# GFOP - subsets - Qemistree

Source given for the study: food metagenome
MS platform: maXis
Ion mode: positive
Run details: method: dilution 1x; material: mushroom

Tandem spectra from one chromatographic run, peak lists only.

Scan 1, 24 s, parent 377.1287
241.0842 100
274.0643 98
333.1388 27
180.0116 23
127.0333 18
242.0888 17
275.0681 17
149.0462 16
148.0381 13
256.0572 6
276.0603 5
228.0611 5
240.0757 4
184.0903 3
334.1420 3
201.0697 3
107.0605 2
181.0149 2
215.0800 2
143.0287 2
290.0597 2
269.0937 2
197.0721 2
150.0499 2
132.1013 2
258.0471 2
95.0596 2
205.0625 1
126.0222 1
86.0940 1
185.0961 1
214.0717 1
188.0630 1
273.9701 1
138.0571 1
270.0993 1

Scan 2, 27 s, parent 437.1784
138.0542 100
168.0675 15
126.0537 14
139.0598 9
186.0750 6
257.0526 5
239.0455 5
204.0856 5
205.0686 5
144.0637 4
221.0351 4
96.0434 4
403.1088 3
256.0769 3
188.0892 3

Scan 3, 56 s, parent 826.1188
622.0286 100
188.0710 27
205.0978 15
623.0311 13
189.0744 4
206.1013 3
624.0368 2
146.0591 1
540.0032 1
227.0798 1

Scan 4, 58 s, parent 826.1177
622.0294 100
188.0714 26
205.0974 16
623.0330 15
205.0705 4
624.0338 3
189.0758 3
206.0981 2
203.0509 1
146.0584 1

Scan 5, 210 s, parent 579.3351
579.3381 100
573.3701 45
460.2866 35
211.1082 32
214.1202 22
129.1014 18
465.2813 18
229.1185 16
323.1389 16
347.2026 16
159.1122 15
461.2932 14
571.3266 14
243.1440 13
574.3777 12
340.1624 12
408.2618 12
72.0810 12
253.1669 12
191.1055 12
226.1183 10
183.1118 9
356.2333 9
570.3274 9
470.2710 8
570.8219 7
236.1054 7
366.2541 7
209.0947 7
484.7826 7
212.1135 7
408.7601 6
443.2740 6
514.8147 6
84.0798 6
353.2101 6

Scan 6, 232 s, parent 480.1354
377.0716 100
378.0735 22
436.1454 17
379.0725 8
480.1327 3
393.0686 2
376.9952 2
437.1492 2
378.0220 2
316.1019 2

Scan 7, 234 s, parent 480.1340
377.0714 100
378.0735 28
436.1414 17
379.0801 9
393.0700 6
437.1260 4
337.1078 4

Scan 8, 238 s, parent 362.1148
362.1157 100
268.0717 11
253.0634 10
237.0674 10
254.0699 8
243.0783 7
344.1000 7
346.1164 5
316.1042 4
345.1079 4

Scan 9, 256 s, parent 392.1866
392.1867 100
276.1030 21
277.1059 4
290.1159 2
120.0814 1

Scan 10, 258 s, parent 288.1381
288.1401 100
201.0563 37
135.0448 20
143.0471 10
130.0643 9
115.0526 9
286.1478 5
272.1001 4
260.1062 4

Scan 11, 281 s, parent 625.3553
622.0283 100
623.0313 27
540.0069 12
477.9880 5
558.0168 5
475.9937 3
393.9724 3
541.0083 2
455.9887 2
413.9763 2
331.9560 2
415.9722 2
351.9589 1

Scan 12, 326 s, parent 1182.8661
453.2344 100
425.2381 83
566.3187 66
751.3993 45
930.5417 41
1031.5831 37
189.1227 35
86.0960 31
673.3989 27
454.2368 25
340.1519 21
567.3207 20
694.3768 19
931.5303 19
242.1516 19
1032.5820 18
426.2453 16
752.3937 16
299.1733 15
864.4880 14
572.3481 13
1144.6541 11
658.8631 11
400.2268 11
516.3019 11
568.3184 10
286.1368 10
455.2354 10
772.4772 10
873.5124 9
1094.0464 9
715.4004 9
965.5165 9
965.5724 9
416.2523 8
413.2210 8

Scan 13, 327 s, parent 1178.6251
453.2343 100
425.2413 61
566.3214 58
751.3936 41
930.5284 35
1031.5856 28
673.4018 21
1032.5858 20
189.1240 18
426.2433 18
752.3954 17
86.0957 16
694.3735 15
931.5368 15
340.1458 15
454.2350 15
567.3172 12
865.4838 12
965.5114 12
864.4885 12
674.3978 11
242.1516 10
966.5251 10
873.5211 10
455.2395 9
572.3461 9
384.2611 9
1144.6807 8
243.1507 8
613.3344 8
772.4626 8
1128.5844 8
695.3901 8
201.1210 7
416.2527 7
299.1725 7

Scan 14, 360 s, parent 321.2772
209.1527 100
321.2780 18
210.1524 14
127.0738 5
139.0714 5

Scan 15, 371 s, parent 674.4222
245.0829 100
246.0887 19
201.0932 13
247.0824 5
186.0699 5
202.0977 4
142.0192 3
245.0332 2
656.4157 1
187.0730 1

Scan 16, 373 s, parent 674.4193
245.0838 100
246.0879 20
201.0940 17
247.0807 6
186.0698 5
142.0207 4
202.0994 3
244.0759 2
248.0854 1
203.0927 1
143.0274 1

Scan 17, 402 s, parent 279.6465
184.0738 100
124.9995 55
198.9682 27
240.0991 26
216.9774 25
104.1069 20
154.9427 16
180.9581 16
172.9533 15
136.9309 15
190.9613 13
181.0289 12
131.0012 12
139.0316 11
98.9842 9
146.9971 8
185.0788 8
86.0952 7
162.9458 7
128.9846 7
112.9903 7
228.9815 6
149.0127 6
217.9858 6
151.0150 6
239.0932 5
143.0080 5
210.9675 5
110.9702 4
165.0049 4
163.0182 4
241.1018 4
257.1062 4
240.0344 4
133.1011 3
189.0472 3

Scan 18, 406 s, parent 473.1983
337.2742 100
306.2791 18
228.9756 6
95.0891 5
337.2065 5
155.0108 4
154.9437 4
109.1016 4
216.0603 4
173.0190 4
210.9666 3
338.2775 3
133.1021 3
135.1161 3
263.2371 3
245.2283 3
455.1896 3
123.1155 3
149.1358 3

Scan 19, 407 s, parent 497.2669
457.2343 100
473.1971 46
337.2738 35
474.1970 16
439.2249 14
120.9660 13
458.2318 10
195.0021 9
377.2592 8
338.2849 8
228.9789 6
337.2102 6
475.2060 5

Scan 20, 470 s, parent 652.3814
467.3750 100
468.3782 34
109.1023 15
649.4502 9
337.1028 9
229.1449 9
155.1073 7
242.1364 7
239.2394 6
173.1166 5
270.3071 5

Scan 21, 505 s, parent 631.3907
631.3894 100
512.3546 7
133.0864 5
415.2502 4

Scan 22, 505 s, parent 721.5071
721.5063 100
599.5122 8
148.9942 5
577.5613 5
578.5281 4

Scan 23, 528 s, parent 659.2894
659.2870 100

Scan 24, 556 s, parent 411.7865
184.0741 100
179.1439 17
303.2334 16
86.0952 7
124.9984 6
305.2501 6
135.0825 6
185.0775 5
359.2575 5
147.1190 5
175.1465 5
131.0795 4

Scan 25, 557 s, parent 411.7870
184.0738 100
125.0005 21
303.2344 10
179.1442 9
123.0833 6
177.1299 6
175.1506 5
86.0959 5
185.0712 5
104.1087 5
135.0808 4
180.1504 4
147.1173 4

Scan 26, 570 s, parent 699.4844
699.4769 100
577.5236 45
575.5015 35
576.5039 12
573.4822 11
601.5178 9
574.4909 8
313.2730 7
578.5227 7
697.4810 7
339.2861 7
201.0515 6
599.5081 6
148.9995 5
603.5242 5

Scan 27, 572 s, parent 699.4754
699.4777 100
577.5195 35
575.5013 35
576.5022 22
573.4937 15
148.9962 11
578.5237 10
389.2525 9
313.2784 6
263.2409 6
121.1031 5
239.2382 5
599.4974 5

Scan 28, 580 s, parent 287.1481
201.0548 100
135.0444 38
143.0479 32
115.0556 15
171.0460 14
173.0624 10
202.0553 10
136.0456 9
228.8913 8
138.0926 7
251.9112 5
159.0440 5

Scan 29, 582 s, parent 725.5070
148.9992 100
725.5058 44
603.5366 42
599.5023 36
601.5160 32
597.4839 31
600.5110 31
723.4992 29
577.5175 19
265.2542 17
167.0090 14
578.5301 12
575.5146 12
604.5427 12
596.4861 11
722.5197 11
723.6024 11
602.5125 9
598.4947 8
447.2854 8
263.2392 7

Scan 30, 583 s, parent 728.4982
728.4986 100
603.5328 39
148.9963 28
725.5057 26
599.5071 21
601.5184 16
604.5380 16
600.5059 13
726.5148 11
602.5213 9
578.5247 6
577.5142 6
183.0415 6
265.2521 5
263.2389 5
604.4785 5
563.3710 5
447.2936 4
155.0168 4
167.0055 4
337.2756 4
505.3345 4
605.5408 3
